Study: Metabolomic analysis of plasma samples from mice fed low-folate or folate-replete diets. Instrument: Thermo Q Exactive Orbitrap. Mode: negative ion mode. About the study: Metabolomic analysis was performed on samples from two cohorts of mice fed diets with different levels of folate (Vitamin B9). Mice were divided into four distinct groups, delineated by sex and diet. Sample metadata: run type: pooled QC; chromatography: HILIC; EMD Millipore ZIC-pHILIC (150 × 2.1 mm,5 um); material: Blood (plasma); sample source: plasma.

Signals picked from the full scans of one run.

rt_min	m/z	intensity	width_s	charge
13.15	418.848	2.1e4	48	-
13.15	251.166	1.5e4	21	-
13.19	175.955	1.8e4	57	-
13.19	440.830	1.4e4	17	-
13.21	272.019	2.5e4	57	-
13.21	74.025	1.6e4	59	-
13.23	220.937	7.7e4	325	-
13.23	207.103	1.7e4	131	-
13.25	254.907	2.8e4	64	-
13.25	321.896	1.8e4	106	-
13.25	144.976	1.5e4	23	-
13.25	460.848	1.5e4	22	-
13.27	276.932	1.2e5	275	-
13.27	156.955	8.2e4	73	-
13.27	436.859	3.2e4	173	-
13.29	359.881	2.5e4	175	-
13.31	498.833	1.9e4	51	-
13.31	408.838	1.6e4	7	-
13.33	234.933	4.7e4	307	-
13.33	274.925	1.9e4	111	-
13.33	137.098	1.6e4	35	-
13.37	316.848	3.5e4	13	-
13.37	203.093	1.6e4	30	-
13.39	318.849	4.3e4	16	-
13.39	122.073	2.2e4	162	-
13.41	238.871	1.2e5	16	-
13.41	237.872	9.7e4	22	-
13.41	239.872	6.0e4	17	-
13.41	380.864	4.9e4	261	-
13.41	386.034	3.8e4	10	-
13.41	312.850	3.2e4	15	-
13.41	282.253	2.3e4	33	-
13.41	314.848	1.9e4	32	-
13.41	219.165	1.5e4	15	-
13.43	234.873	9.1e4	20	-
13.43	242.873	6.9e4	17	-
13.43	236.871	6.4e4	17	-
13.43	162.894	3.8e4	22	-
13.43	159.894	3.2e4	22	-
13.43	315.849	2.9e4	18	-
13.43	156.895	2.6e4	17	-
13.43	158.977	1.9e4	111	-
13.43	320.851	1.8e4	29	-
13.43	161.894	1.8e4	24	-
13.43	173.082	1.6e4	45	-
13.43	249.171	1.4e4	35	-
13.45	160.893	2.8e4	28	-
13.45	268.072	1.8e4	81	-
13.47	172.966	1.7e4	11	-
13.47	164.117	1.5e4	87	-
13.49	158.894	1.8e4	21	-
13.49	164.896	1.6e4	24	-
13.49	223.109	1.5e4	41	-
13.55	397.020	1.7e4	20	-
13.57	269.074	1.7e4	20	-
13.57	334.143	1.6e4	21	-
13.57	374.135	1.5e4	20	-
13.59	309.054	2.7e4	18	-
13.59	219.067	2.2e4	22	-
13.59	300.912	1.5e4	120	-
13.61	297.918	3.7e4	290	-
13.61	351.011	2.4e4	21	-
13.61	241.218	2.0e4	131	-
13.61	181.060	1.9e4	22	-
13.61	219.165	1.8e4	30	-
13.63	381.204	3.6e4	70	-
13.63	229.081	2.7e4	27	-
13.63	82.961	1.7e4	112	-
13.63	349.047	1.5e4	13	-
13.65	298.914	1.3e5	308	-
13.65	185.091	1.1e5	22	-
13.65	203.089	3.6e4	22	-
13.65	243.082	2.1e4	16	-
13.65	119.035	1.6e4	114	-
13.65	307.030	1.6e4	24	-
13.65	200.174	1.6e4	78	-
13.67	291.056	5.6e4	21	-
13.67	251.063	2.0e4	22	-
13.67	265.058	1.7e4	22	-
13.69	321.201	2.8e4	16	-
13.69	285.039	2.6e4	17	-
13.69	152.072	1.5e4	61	-
13.72	294.180	6.2e4	330	-
13.72	386.183	2.9e4	62	-
13.74	153.113	5.6e4	24	-
13.74	357.028	3.4e4	22	-
13.74	263.069	1.6e4	22	-
13.76	356.187	2.9e4	29	-
13.78	238.128	4.7e4	189	-
13.78	328.156	2.6e4	78	-
13.78	141.067	2.0e4	104	-
13.78	194.083	1.4e4	49	-
13.80	281.903	1.8e4	287	-
13.82	242.177	1.5e4	49	-
13.84	235.122	3.0e4	148	-
13.84	94.978	2.8e4	49	-
13.88	250.907	1.8e4	30	-
13.92	203.835	3.1e4	44	-
13.92	460.848	1.7e4	47	-
13.96	205.833	3.6e4	30	-
